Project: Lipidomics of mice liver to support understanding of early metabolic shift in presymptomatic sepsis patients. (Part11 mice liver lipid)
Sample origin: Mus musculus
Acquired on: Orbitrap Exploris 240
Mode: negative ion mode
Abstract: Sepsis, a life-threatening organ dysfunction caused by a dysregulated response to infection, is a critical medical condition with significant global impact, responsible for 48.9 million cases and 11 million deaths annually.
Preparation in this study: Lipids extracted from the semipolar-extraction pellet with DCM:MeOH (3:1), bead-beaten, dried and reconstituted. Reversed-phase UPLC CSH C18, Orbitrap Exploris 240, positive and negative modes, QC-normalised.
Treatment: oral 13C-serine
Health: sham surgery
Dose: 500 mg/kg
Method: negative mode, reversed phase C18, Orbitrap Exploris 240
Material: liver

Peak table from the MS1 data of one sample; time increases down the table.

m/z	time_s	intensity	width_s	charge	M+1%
986.794	1260	1.5e5	7	-	-
692.848	1260	1.4e5	7	-	-
556.874	1260	1.4e5	5	-	-
707.844	1260	1.4e5	7	-	-
624.862	1260	1.2e5	5	-	-
760.835	1260	1.1e5	5	-	-
893.806	1260	1.0e5	5	-	-
1028.771	1260	9.1e4	8	-	-
689.848	1260	8.5e4	28	-	-
553.874	1260	7.9e4	26	-	-
420.899	1260	7.4e4	6	-	-
928.834	1260	3.5e5	5	1	20
249.978	1260	2.9e5	9	-	-
673.875	1260	2.4e5	59	-	-
439.888	1260	2.2e5	5	-	-
225.897	1260	2.1e5	9	-	-
643.850	1260	1.8e5	5	-	-
352.911	1260	1.7e5	5	-	-
779.825	1260	1.6e5	4	-	-
852.818	1260	1.5e5	7	-	-
915.797	1260	1.4e5	5	1	82
784.830	1260	1.4e5	8	-	-
896.811	1260	1.3e5	7	-	-
847.811	1260	1.3e5	7	-	-
1122.770	1260	1.1e5	3	-	-
239.949	1260	1.0e5	4	-	-
964.798	1260	1.0e5	4	-	-
1138.747	1260	1.0e5	5	-	-
846.799	1260	9.9e4	5	-	-
898.811	1260	9.8e4	5	-	-
868.790	1260	9.8e4	7	-	-
830.825	1260	9.2e4	4	-	-
664.828	1260	8.7e4	10	-	-
778.812	1260	8.2e4	8	-	-
596.839	1260	8.1e4	16	-	-
284.924	1260	8.1e4	6	-	-
735.839	1260	7.3e4	6	-	-
227.894	1260	7.2e4	13	-	-
311.944	1260	7.1e4	11	-	-
944.809	1261	3.5e5	5	1	44
